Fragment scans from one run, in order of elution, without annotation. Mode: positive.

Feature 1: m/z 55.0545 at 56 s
51.0233 2
53.0025 16
53.0389 36
55.0545 100

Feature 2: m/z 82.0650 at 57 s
56.9651 7
58.9980 35
71.0291 100
77.0083 40
80.0342 52
80.0575 36
82.0651 12

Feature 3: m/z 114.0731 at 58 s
72.9370 100
90.9475 65
91.0572 16
108.9581 17

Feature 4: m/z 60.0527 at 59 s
54.0060 1
60.0527 100

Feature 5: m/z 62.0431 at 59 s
51.0563 3
57.0555 3
57.1451 4
57.2902 3
59.5214 13
62.0432 100

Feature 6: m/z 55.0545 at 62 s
53.0025 14
53.0137 2
53.0389 40
55.0545 100

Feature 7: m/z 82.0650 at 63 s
51.0207 5
54.0422 9
58.9980 43
71.0291 100
77.0083 41
80.0343 61
80.0575 39
80.1143 7
82.0652 18

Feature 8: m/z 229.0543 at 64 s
116.9660 10
144.9608 100
187.0076 25
229.0540 8

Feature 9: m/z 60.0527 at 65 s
59.9611 1
60.0446 100
60.0527 96
60.0809 71

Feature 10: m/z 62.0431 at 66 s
54.8911 4
59.5214 6
62.0432 100

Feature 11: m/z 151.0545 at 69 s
55.0545 5
78.9970 9
97.0075 100
133.0073 15
139.0540 4
151.0537 79

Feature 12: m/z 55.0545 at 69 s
53.0025 16
53.0389 39
55.0545 100

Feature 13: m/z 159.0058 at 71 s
55.9346 10
97.0074 31
106.9918 31
107.9952 10
125.0023 100
126.0057 30
128.9505 10
131.1176 8
135.9453 6
146.9611 10

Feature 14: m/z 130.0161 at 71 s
78.9969 16
97.0074 100
120.0234 26

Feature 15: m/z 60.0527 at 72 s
54.0057 1
55.9851 1
60.0527 100

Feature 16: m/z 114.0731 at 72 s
72.9370 100
73.0467 5
90.9475 66
91.0572 20
108.9581 17

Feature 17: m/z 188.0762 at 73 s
86.9926 5
105.0030 6
128.0191 10
146.9710 5
147.0245 9
147.0503 4
164.9820 100
165.0349 9
182.9926 86

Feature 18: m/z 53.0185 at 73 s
50.0153 26
51.0232 100

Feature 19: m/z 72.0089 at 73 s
55.0545 11
58.9978 5
59.5213 16
59.9987 16
60.0216 57
60.5200 100
60.9955 22
68.5264 9
69.0268 40
69.5251 70

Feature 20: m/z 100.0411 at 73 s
58.9979 87
77.0082 46
82.0135 100
95.0186 8

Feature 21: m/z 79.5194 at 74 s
56.9650 100
58.5047 5
59.5213 12
60.9866 5
67.5099 28
68.5264 6
71.0290 26
76.5150 24

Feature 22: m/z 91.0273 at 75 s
56.9650 36
65.0386 4
71.0290 100
72.9371 25
73.0467 14
80.0342 43

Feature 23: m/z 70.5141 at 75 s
50.5160 5
56.9650 46
58.9980 17
59.5212 100
67.5099 15
68.5264 25

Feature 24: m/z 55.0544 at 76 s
53.0025 18
53.0388 39
55.0545 100

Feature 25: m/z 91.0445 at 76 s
50.9998 6
56.9650 40
66.0913 5
71.0290 100
72.9372 35
72.9405 8
73.0468 30
80.0342 53
88.8763 7
88.9975 6

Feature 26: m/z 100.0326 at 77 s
58.9979 80
77.0082 37
82.0136 100
95.0188 5

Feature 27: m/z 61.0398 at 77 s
56.9650 9
61.0398 100

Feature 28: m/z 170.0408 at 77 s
86.9925 25
105.0032 100
107.9597 19
123.0136 31
128.0191 62
129.0207 17
146.0295 14
147.0238 30
147.0498 19
165.0602 15

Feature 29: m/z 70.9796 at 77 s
50.5160 6
58.9980 22
59.5213 100
60.0216 8
68.5264 67
69.0268 6

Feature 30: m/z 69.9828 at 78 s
56.9650 100
58.5047 4
67.5099 23

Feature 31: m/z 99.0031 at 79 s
56.9645 27
57.9345 25
60.9866 5
68.9521 7
78.9969 13
81.0697 5
88.0042 4
97.0075 100
99.0031 74

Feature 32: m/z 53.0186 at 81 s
50.0154 40
51.0232 100

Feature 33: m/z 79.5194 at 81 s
53.0025 4
56.9650 100
59.5213 13
67.5099 25
68.5264 6
71.0291 26
76.5151 24

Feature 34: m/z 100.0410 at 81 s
58.9979 100
77.0082 67
82.0136 97
95.0188 11

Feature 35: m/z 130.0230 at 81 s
70.9796 18
84.0111 20
84.0806 36
88.9900 47
97.0074 40
102.0217 100
107.0006 99
112.0060 11
120.0320 48
125.0111 24

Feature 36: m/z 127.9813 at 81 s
68.9821 32
82.0136 30
86.9925 60
100.0241 100
105.0031 80
110.0085 16
118.0347 38
123.0135 14

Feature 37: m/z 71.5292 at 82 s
50.5159 7
55.0545 20
58.9980 21
59.5213 100
60.0216 20
60.5200 16
68.5264 61
69.0267 12
69.5252 14
71.5296 17

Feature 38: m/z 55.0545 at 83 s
53.0025 18
53.0389 36
55.0545 100

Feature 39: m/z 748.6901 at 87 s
122.9242 88
124.9223 34
190.9115 33
206.8854 59
208.8835 40
258.8988 19
274.8725 100
276.8707 63
290.8463 31
292.8446 32

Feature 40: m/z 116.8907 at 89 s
57.9350 18
69.0335 15
72.0446 10
78.0746 5
80.9450 11
89.0786 5
92.0814 8
99.0633 7
116.8908 100

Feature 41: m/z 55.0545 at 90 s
51.0232 2
53.0025 15
53.0389 34
55.0545 100

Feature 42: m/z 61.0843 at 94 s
61.0286 19
61.0398 100
61.0843 11

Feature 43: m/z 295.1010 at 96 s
173.9610 5
174.9686 100
182.0920 5
186.9684 9
200.9794 4
216.9747 8
234.9880 13
276.9944 11

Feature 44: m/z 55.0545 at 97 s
53.0025 16
53.0389 37
55.0545 100

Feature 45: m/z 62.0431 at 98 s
50.3607 3
56.7250 4
58.0432 4
62.0432 100

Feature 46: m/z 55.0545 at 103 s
53.0025 16
53.0389 37
55.0545 100

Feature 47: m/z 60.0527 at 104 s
54.0057 1
60.0527 100

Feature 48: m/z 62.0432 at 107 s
57.9627 4
57.9811 3
62.0432 100

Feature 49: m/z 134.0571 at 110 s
81.0447 33
112.0214 31
113.0240 10
113.0294 12
114.0173 26
114.0330 11
115.0253 17
123.0790 100
124.0827 45
134.0567 19

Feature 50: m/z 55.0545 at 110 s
53.0025 15
53.0389 34
55.0545 100

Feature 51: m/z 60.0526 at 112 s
54.0058 1
60.0527 100

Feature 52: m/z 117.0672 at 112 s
70.0651 29
71.0684 100

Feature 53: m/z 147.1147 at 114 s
60.0810 62
61.0843 47
87.0439 85
88.0473 100

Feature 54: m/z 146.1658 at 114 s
60.0810 59
87.0440 100

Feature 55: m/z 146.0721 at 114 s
60.0809 61
87.0439 100

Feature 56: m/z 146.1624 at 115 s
60.0810 62
87.0439 100

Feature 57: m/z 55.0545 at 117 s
53.0025 15
53.0389 35
55.0545 100

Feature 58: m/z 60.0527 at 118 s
54.0058 1
60.0527 100

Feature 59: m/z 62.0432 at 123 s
51.4037 4
53.5517 3
54.0610 3
55.2580 4
62.0432 100

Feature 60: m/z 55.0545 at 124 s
51.0232 2
53.0025 15
53.0389 33
55.0545 100

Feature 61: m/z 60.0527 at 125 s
54.0058 1
60.0527 100

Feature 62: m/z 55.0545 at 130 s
51.0232 3
53.0025 14
53.0138 2
53.0389 39
55.0545 100

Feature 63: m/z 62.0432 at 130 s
56.6481 4
57.7437 4
62.0432 100

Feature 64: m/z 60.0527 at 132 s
54.0058 1
60.0527 100

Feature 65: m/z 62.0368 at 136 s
53.0900 5
58.7748 5
62.0368 100

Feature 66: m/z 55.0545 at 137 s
53.0025 13
53.0389 34
55.0545 100

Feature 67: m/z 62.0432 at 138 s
56.5339 3
62.0431 100

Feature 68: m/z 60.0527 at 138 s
54.0058 1
60.0527 100

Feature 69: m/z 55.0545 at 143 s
53.0025 14
53.0389 33
55.0545 100

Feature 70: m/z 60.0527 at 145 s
54.0059 1
60.0527 100

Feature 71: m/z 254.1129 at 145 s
124.0391 6
146.0711 37
200.0820 4
218.0919 12
236.1025 100
254.1110 58

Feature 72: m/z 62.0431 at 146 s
53.2308 4
53.3006 4
58.3882 3
59.7886 3
62.0432 100

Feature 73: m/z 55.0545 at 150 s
53.0025 15
53.0388 36
55.0545 100

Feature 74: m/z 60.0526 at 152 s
54.0059 1
60.0527 100

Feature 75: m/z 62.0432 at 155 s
52.7925 3
57.1497 3
59.3202 4
62.0432 100

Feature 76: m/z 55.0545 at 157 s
51.0233 2
53.0025 16
53.0137 2
53.0389 35
55.0545 100

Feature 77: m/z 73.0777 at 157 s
55.0545 93
56.0578 100
57.0575 6
58.0609 18

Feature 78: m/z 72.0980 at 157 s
55.0545 100
56.0497 5
57.0575 29

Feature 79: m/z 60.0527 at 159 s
54.0058 1
60.0527 100

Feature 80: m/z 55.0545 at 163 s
53.0025 15
53.0389 38
55.0545 100

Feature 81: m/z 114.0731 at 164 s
72.9370 100
90.9475 64
91.0572 17
108.9581 16

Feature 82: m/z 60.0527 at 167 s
54.0058 1
60.0527 100

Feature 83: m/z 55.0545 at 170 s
53.0025 16
53.0389 37
55.0545 100

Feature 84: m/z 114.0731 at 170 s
72.9370 100
90.9475 65
91.0572 15
108.9581 18

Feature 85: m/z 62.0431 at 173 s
59.5213 15
62.0432 100

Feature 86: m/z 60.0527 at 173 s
60.0446 100
60.0527 79
60.0809 78

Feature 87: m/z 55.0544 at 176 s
51.0232 2
53.0025 17
53.0389 35
55.0545 100

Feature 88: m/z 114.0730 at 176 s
68.0495 5
72.9370 100
90.9475 64
91.0572 16
108.9581 16

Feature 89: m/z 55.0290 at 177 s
51.0232 4
53.0025 46
53.0137 6
53.0389 100

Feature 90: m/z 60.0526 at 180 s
60.0446 100
60.0527 79
60.0810 68

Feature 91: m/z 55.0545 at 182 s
53.0024 17
53.0389 39
55.0545 100

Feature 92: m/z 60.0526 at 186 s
54.0057 1
60.0527 100

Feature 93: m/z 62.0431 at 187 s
52.9314 3
54.4139 4
59.5213 9
62.0431 100

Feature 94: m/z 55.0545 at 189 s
51.0233 2
53.0025 15
53.0138 2
53.0389 36
55.0545 100

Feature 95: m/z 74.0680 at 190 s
56.0498 13
56.0578 100
57.0337 5
74.0679 26

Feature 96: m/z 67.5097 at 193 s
51.0567 5
56.9650 100
58.9422 6
59.6915 5
65.0386 12
67.5099 14

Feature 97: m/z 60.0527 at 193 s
50.6775 1
54.0058 2
60.0527 100

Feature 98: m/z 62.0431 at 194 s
52.2598 4
54.3350 4
55.6403 3
56.7754 4
59.2924 3
59.2955 4
59.5212 16
62.0432 100

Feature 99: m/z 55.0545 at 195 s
53.0025 15
53.0389 37
55.0545 100

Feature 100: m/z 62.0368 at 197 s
57.7608 6
59.5214 9
60.3353 6
62.0368 100

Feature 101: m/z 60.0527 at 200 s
60.0446 100
60.0527 97
60.0810 68

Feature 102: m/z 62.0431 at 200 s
51.2382 4
55.3767 4
59.5213 7
60.0326 4
62.0432 100

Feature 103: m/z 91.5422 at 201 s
55.9343 9
62.9086 6
62.9897 14
65.0387 25
71.9737 7
72.9370 100
73.0466 74
75.0260 9
79.0208 20
81.0004 14

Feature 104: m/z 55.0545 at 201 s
53.0025 17
53.0389 36
55.0545 100

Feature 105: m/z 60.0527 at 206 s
60.0446 81
60.0527 100
60.0810 69

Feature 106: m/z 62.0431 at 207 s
58.9981 4
62.0431 100

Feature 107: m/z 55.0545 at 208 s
51.0232 2
53.0024 17
53.0389 39
55.0545 100

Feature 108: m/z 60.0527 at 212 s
54.0058 2
60.0527 100

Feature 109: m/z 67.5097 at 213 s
54.2070 5
56.9650 100
65.0386 18
65.4503 7
67.5101 12

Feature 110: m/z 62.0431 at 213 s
59.5213 12
62.0432 100

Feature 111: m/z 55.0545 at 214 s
53.0025 16
53.0389 36
55.0545 100

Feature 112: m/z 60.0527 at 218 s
54.0059 1
60.0527 100

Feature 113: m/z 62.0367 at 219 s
50.1742 6
51.6444 6
58.9980 6
59.5214 15
62.0368 100

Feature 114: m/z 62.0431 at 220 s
58.9896 4
59.5213 10
62.0432 100

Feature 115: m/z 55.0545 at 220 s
51.0232 2
53.0025 16
53.0389 36
55.0545 100

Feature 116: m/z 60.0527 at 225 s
60.0446 66
60.0527 100
60.0809 58

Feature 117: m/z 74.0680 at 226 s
56.0578 100
57.0337 6
74.0679 26

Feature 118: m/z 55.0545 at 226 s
51.0232 2
53.0025 14
53.0138 2
53.0389 37
55.0545 100

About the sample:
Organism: Homo sapiens
Extract: lyophilized
Material: stool
Treatment: omnivore diet
Method: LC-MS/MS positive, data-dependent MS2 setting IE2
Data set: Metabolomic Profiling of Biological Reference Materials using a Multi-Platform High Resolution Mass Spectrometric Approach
